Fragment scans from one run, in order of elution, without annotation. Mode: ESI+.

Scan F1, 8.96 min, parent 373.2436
strong (>30%): 110.933 147.114 155.143 171.119 177.168 181.117 186.229 251.146 256.213 257.140 283.259 293.233 327.222 357.263 371.140 371.171 371.228

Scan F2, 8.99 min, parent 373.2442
strong (>30%): 125.107 155.111 175.108 188.159 214.124 306.170 307.229 333.285 341.232 347.182 371.156 371.235 371.295

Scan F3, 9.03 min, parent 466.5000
strong (>30%): 129.992 133.980 151.037 242.278 265.956 267.139 270.309 295.312 332.934 347.216 349.890 390.391 399.206 409.222 463.300 463.778 464.418 464.783

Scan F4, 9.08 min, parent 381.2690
strong (>30%): 379.246
medium (5-30%): 77.936 107.969 109.101 159.086 165.094 174.935 176.065 183.209 194.952 233.776 239.234 242.929 243.941 301.227 306.170 331.204 338.130 341.251 351.261 364.288 365.345

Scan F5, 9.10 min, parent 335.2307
strong (>30%): 132.987 134.996 175.148 212.152 225.160 248.063 253.216 265.963 270.951 271.865 296.675 311.189 333.046 333.146 333.279

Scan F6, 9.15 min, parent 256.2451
strong (>30%): 75.027 102.095 143.100 153.147 189.091 191.179 198.109 209.201 212.802 213.925 225.139 238.252 254.170

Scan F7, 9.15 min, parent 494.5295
strong (>30%): 158.965 166.090 172.115 214.151 243.099 245.148 271.088 287.026 287.964 301.001 340.120 344.109 359.127 373.186 444.297 455.136 457.146 459.663 463.270 479.350 491.308 492.541

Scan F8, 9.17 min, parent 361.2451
strong (>30%): 123.117 137.133 158.968 161.100 167.171 226.953 242.929 256.879 267.268 268.272 294.950 314.843 315.270 319.147 341.298 342.308 359.216
medium (5-30%): 95.083 346.838 359.160

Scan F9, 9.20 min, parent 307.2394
strong (>30%): 305.158
medium (5-30%): 95.083 105.072 109.107 137.098 147.125 149.100 167.063 175.156 177.165 201.187 217.189 238.917 243.213 244.224 252.191 261.220 261.707 262.222 287.096 305.118 305.244

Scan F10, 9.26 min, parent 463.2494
strong (>30%): 163.068 164.999 233.110 233.132 251.187 298.686 327.187 350.221 385.236 393.210 417.294 450.082 451.243 461.234

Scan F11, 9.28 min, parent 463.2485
strong (>30%): 168.984 176.116 226.953 242.284 262.922 264.929 288.129 294.957 301.209 317.245 338.163 347.164 348.868 385.236 393.215 437.255 438.237 452.771 460.261 461.256

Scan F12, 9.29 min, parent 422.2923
strong (>30%): 216.929 223.144 231.053 236.935 251.197 264.877 288.927 335.181 341.266 344.183 379.322 385.230 419.339 419.755
medium (5-30%): 135.003 220.935 372.902 419.281

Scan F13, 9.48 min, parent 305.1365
strong (>30%): 105.078 107.084 149.022 152.150 163.147 195.993 210.204 212.238 248.013 259.208 263.138 274.130 285.017 303.106 303.145

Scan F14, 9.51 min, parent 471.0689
strong (>30%): 116.053 117.056 172.116 286.040 468.535 469.290
medium (5-30%): 107.963 111.117 116.073 129.147 171.005 226.949 232.130 265.963 288.021 303.224 336.935 345.220 406.826 428.294 467.523 469.382

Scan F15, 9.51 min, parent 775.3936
strong (>30%): 151.076 188.106 221.077 226.947 228.958 241.090 301.174 312.324 332.948 346.138 352.231 353.235 368.959 431.934 432.198 563.146 608.238 640.963 641.859 771.488 771.545 772.494

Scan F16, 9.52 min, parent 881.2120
strong (>30%): 471.104 473.102
medium (5-30%): 172.116 286.034 472.107 474.105 475.097 609.265
weak (<5%): 116.054 117.061 128.144 173.118 226.953 265.966 268.024 362.930 471.861 476.102 548.234 549.248 591.258 610.945

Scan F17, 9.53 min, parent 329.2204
strong (>30%): 105.070 149.129 173.132 215.069 259.940 271.898 288.900 295.200 327.229

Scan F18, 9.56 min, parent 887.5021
strong (>30%): 591.261 609.270 610.273
medium (5-30%): 448.221 472.102 473.101 474.102 475.096 476.106 503.246 521.249 531.237 536.242 548.243 549.249 550.248 559.229 560.234 592.259 608.262 611.276
weak (<5%): 532.249

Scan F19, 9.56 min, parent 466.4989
strong (>30%): 107.967 116.048 158.962 172.114 242.276 242.926 260.948 265.961 286.053 294.947 330.933 351.239 367.234 373.686 381.161 405.820 410.156 436.224 448.282 454.920 463.785 464.308

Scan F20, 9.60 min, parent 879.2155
strong (>30%): 471.105 473.102
medium (5-30%): 173.115 472.108 474.103
weak (<5%): 116.054 172.114 226.955 286.035 471.174 475.098 605.912

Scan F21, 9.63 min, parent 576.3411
strong (>30%): 139.010 227.963 276.149 306.891 308.992 358.276 361.147 394.881 407.203 439.746 441.299 441.889 540.866 542.345 542.851 565.388 565.902 566.403 571.419 573.332 573.414 574.402

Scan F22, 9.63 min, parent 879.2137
strong (>30%): 471.104 473.101
medium (5-30%): 158.955 172.115 174.106 200.950 226.951 264.932 472.109 474.103 475.098 492.325 596.830
weak (<5%): 174.065 253.045 330.911 360.883 362.936 426.234 473.362 597.083 628.851

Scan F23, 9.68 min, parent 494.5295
strong (>30%): 107.965 204.019 210.114 226.947 285.999 288.922 313.192 318.791 321.211 343.135 379.457 381.176 407.212 448.774 450.386 455.135 455.297 464.285 491.280 491.809 492.286 492.544

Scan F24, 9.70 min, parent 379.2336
strong (>30%): 107.088 107.967 149.023 158.963 167.034 173.994 174.985 235.168 244.973 263.829 264.929 277.175 293.990 308.877 310.232 313.171 315.231 326.873 363.305 377.123 377.246 377.352

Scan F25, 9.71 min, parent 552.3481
strong (>30%): 217.119 232.127 260.215 272.702 301.719 302.221 338.873 377.209 385.211 466.259 481.263 483.002 504.236 516.356 528.438 541.340 543.374 543.416 543.878 544.382 549.352 550.624

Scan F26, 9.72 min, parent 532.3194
strong (>30%): 106.952 171.117 177.108 188.099 221.145 226.950 247.130 273.228 293.029 395.216 399.254 419.243 436.784 463.291 477.844 521.368 522.332 529.324 529.817 529.878 530.386 530.792

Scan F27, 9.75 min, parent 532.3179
strong (>30%): 210.108 223.143 225.109 254.137 264.922 284.332 298.163 302.234 309.143 327.946 333.191 362.918 395.735 469.348 496.329 521.370 521.882 529.394 529.449 529.820 530.298 530.385

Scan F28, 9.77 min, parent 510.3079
strong (>30%): 508.580
medium (5-30%): 125.054 172.114 175.111 188.097 221.166 226.955 238.896 242.284 261.952 314.755 331.060 344.146 345.261 375.839 435.223 441.286 471.106 507.335 507.887 508.326 508.371

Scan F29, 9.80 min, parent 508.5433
strong (>30%): 137.894 149.098 216.920 235.132 237.107 256.252 256.299 265.072 276.150 304.981 342.182 352.232 381.056 436.208 438.246 469.315 471.097 486.367 499.346 506.263 506.366 506.590

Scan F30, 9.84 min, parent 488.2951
strong (>30%): 216.925 226.988 288.930 297.134 306.915 309.182 319.214 341.335 342.262 351.201 352.889 354.898 369.261 413.281 420.870 423.106 477.844 478.331 485.123 485.294 486.289 486.436

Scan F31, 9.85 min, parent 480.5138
strong (>30%): 105.066 205.086 227.102 233.116 259.200 270.316 307.166 341.214 343.224 397.947 411.273 415.281 434.850 442.295 476.784 478.310 478.533

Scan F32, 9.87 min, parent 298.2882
strong (>30%): 133.088 160.964 179.144 184.889 207.029 247.246 251.137 252.880 254.259 257.246 258.252 270.168

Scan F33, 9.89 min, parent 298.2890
strong (>30%): 101.985 139.111 158.971 165.163 184.888 232.977 234.230 237.177 240.233 251.241

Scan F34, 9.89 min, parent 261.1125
strong (>30%): 118.021 145.025 190.857 219.191 233.071 245.123 259.078 259.109 259.116 259.128 259.286

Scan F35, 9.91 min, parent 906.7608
strong (>30%): 226.957 581.216 631.256 632.251
medium (5-30%): 158.962 362.930 430.917 501.261 537.223 538.224 555.240 558.220 571.220 582.229 587.258 587.320 612.234 613.242 634.880 702.852 903.560 904.570

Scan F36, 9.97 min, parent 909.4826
strong (>30%): 631.252
medium (5-30%): 153.056 158.964 226.953 243.938 337.157 469.236 537.168 555.230 556.240 571.223 581.216 582.219 587.258 588.265 599.235 613.233 632.256 633.256 634.887 702.853 770.836

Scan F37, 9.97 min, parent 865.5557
strong (>30%): 158.961 159.076 200.956 214.098 226.950 230.128 236.932 301.215 322.893 333.954 362.926 369.283 407.211 431.342 439.153 467.024 471.109 473.092 531.791 702.840 728.864 795.332

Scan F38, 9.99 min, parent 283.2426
strong (>30%): 219.210 237.222
medium (5-30%): 95.085 109.099 111.081 111.119 121.101 123.117 125.104 125.134 135.117 137.130 139.147 143.106 149.132 163.147 177.164 183.182 195.212 213.182 220.217 238.228

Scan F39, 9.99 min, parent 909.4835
strong (>30%): 226.950 581.213 631.253 632.251
medium (5-30%): 283.260 332.045 394.205 430.910 432.864 537.221 555.233 558.221 571.225 572.239 582.210 587.265 588.256 589.257 599.222 613.231 614.246 907.529

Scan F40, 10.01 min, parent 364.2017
strong (>30%): 226.951 305.245 306.254 307.255
medium (5-30%): 146.096 158.964 184.885 197.092 249.051 254.198 255.068 344.224

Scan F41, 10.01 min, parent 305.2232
strong (>30%): 110.032 289.225 303.127 303.182 303.222

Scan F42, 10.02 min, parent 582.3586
strong (>30%): 158.968 173.156 175.043 187.072 240.088 275.159 282.320 301.216 301.713 305.158 309.980 341.295 344.223 378.904 379.919 444.851 447.905 538.346 579.355 579.492 579.906 580.674

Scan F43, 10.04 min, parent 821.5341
strong (>30%): 89.863 158.968 197.089 226.951 459.284 508.208 516.412 647.427
medium (5-30%): 167.007 290.058 335.167 346.946 349.244 402.030 440.294 451.921 493.749 553.875 595.801 597.337 819.602 819.650

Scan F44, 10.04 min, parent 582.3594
strong (>30%): 133.100 185.890 201.075 226.958 243.943 307.205 362.908 375.296 397.233 448.906 502.385 513.194 514.903 517.896 548.867 579.348 579.493 579.946 580.346 580.430 580.463 580.646

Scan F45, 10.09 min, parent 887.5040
strong (>30%): 495.300 591.262 609.271 610.275
medium (5-30%): 413.267 414.271 496.303 531.239 548.242 549.249 550.252 559.235 592.264 608.264 611.277
weak (<5%): 497.308 503.243 521.253 532.243 536.241 593.266 885.580

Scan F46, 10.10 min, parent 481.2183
strong (>30%): 413.267 414.272
medium (5-30%): 415.272
weak (<5%): 167.032 171.010 189.014 242.294 301.141 414.443

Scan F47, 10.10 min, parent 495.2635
strong (>30%): 135.003 158.966 159.119 226.953 362.923 413.267 414.283 429.244 456.122 493.315
medium (5-30%): 108.080 109.080 177.089 179.008 191.140 215.060 415.257 419.248 425.447 453.195 477.401 492.547

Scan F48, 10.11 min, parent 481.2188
strong (>30%): 413.267 414.270
medium (5-30%): 301.141 415.273
weak (<5%): 242.288 413.336

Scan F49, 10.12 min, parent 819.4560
strong (>30%): 429.241 430.244
medium (5-30%): 226.951 430.911 431.240 432.244
weak (<5%): 158.964 294.935 362.935 413.263 430.013 815.505 816.522 817.531

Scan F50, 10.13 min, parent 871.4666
strong (>30%): 413.266
medium (5-30%): 414.269 415.271 480.546 481.251 481.552
weak (<5%): 301.141 482.253 482.555 803.546

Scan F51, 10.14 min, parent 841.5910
strong (>30%): 226.953 413.264 414.267 451.374 455.273
medium (5-30%): 137.133 167.802 219.211 251.159 294.938 300.963 415.352 430.915 431.287 447.132 452.377 453.387 566.883 568.882 702.849 837.579 839.566

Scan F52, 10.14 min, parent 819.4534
strong (>30%): 429.240
medium (5-30%): 226.951 413.265 430.243 430.909 431.174 431.239 815.520
weak (<5%): 227.972 255.160 292.965 294.934 299.085 362.920 414.265 427.280 432.246 493.372 663.598 702.872 798.506 816.496

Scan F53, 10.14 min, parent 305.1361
strong (>30%): 131.108 171.117 186.971 201.043 206.977 213.240 302.273 303.143 303.211

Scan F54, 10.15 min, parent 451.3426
strong (>30%): 413.265
medium (5-30%): 414.269
weak (<5%): 100.073 189.013 203.145 274.858 280.720 301.137 301.174 318.958 320.858 335.170 375.288 381.293 383.319 389.232 391.212 417.395 431.259 431.292 448.282 449.145

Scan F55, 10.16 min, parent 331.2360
strong (>30%): 155.965 162.908 179.069 181.117 182.042 184.893 193.159 199.138 241.192 255.202 258.745 266.967 289.153 291.153 293.205 313.901 317.284 321.369 329.132 329.159 329.196 329.241

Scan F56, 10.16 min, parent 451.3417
strong (>30%): 413.265
medium (5-30%): 265.182 331.175 383.706 414.273
weak (<5%): 183.152 189.022 226.955 257.278 297.025 300.967 301.138 307.261 371.202 381.285 381.923 382.312 385.184 413.070 449.183 449.350

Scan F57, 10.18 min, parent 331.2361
strong (>30%): 149.098 153.128 187.001 203.818 284.175 328.754 329.097 329.146 329.235

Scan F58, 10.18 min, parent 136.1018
strong (>30%): 121.088
medium (5-30%): 91.053 93.071 104.049 106.065 107.075 109.151 120.080 120.902 122.087

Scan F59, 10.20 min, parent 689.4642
strong (>30%): 119.084 167.107 198.959 205.095 208.046 209.141 226.950 314.138 329.238 353.903 378.924 399.226 466.879 474.935 491.285 567.897 598.392 608.867 685.443 685.565 687.379 687.426

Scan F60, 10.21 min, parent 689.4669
strong (>30%): 133.084 150.132 152.137 158.966 200.962 293.282 306.919 310.919 320.008 379.237 389.264 413.924 435.223 486.933 536.418 557.274 593.283 620.513 627.560 686.475 687.398 687.467

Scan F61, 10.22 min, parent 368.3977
strong (>30%): 187.056 223.129 227.135 233.035 252.881 265.043 271.042 300.967 324.332 329.238 348.177 366.300

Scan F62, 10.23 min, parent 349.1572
strong (>30%): 128.148 153.091 272.262 347.164 347.338
medium (5-30%): 212.106 238.002 279.156 307.250 309.273 334.009 346.275 347.108 347.223

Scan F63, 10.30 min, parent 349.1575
strong (>30%): 275.092 290.169 330.292 347.134 347.251
medium (5-30%): 347.223

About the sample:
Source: Cyanobacteria
Instrument: maXis
Study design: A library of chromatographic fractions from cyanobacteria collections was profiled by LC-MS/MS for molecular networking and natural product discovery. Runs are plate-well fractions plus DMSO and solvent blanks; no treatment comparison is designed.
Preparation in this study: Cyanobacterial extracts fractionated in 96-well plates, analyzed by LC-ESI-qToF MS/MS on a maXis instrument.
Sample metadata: method: LC-ESI-qToF MS/MS, maXis
Data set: Cyanobacteria
Repository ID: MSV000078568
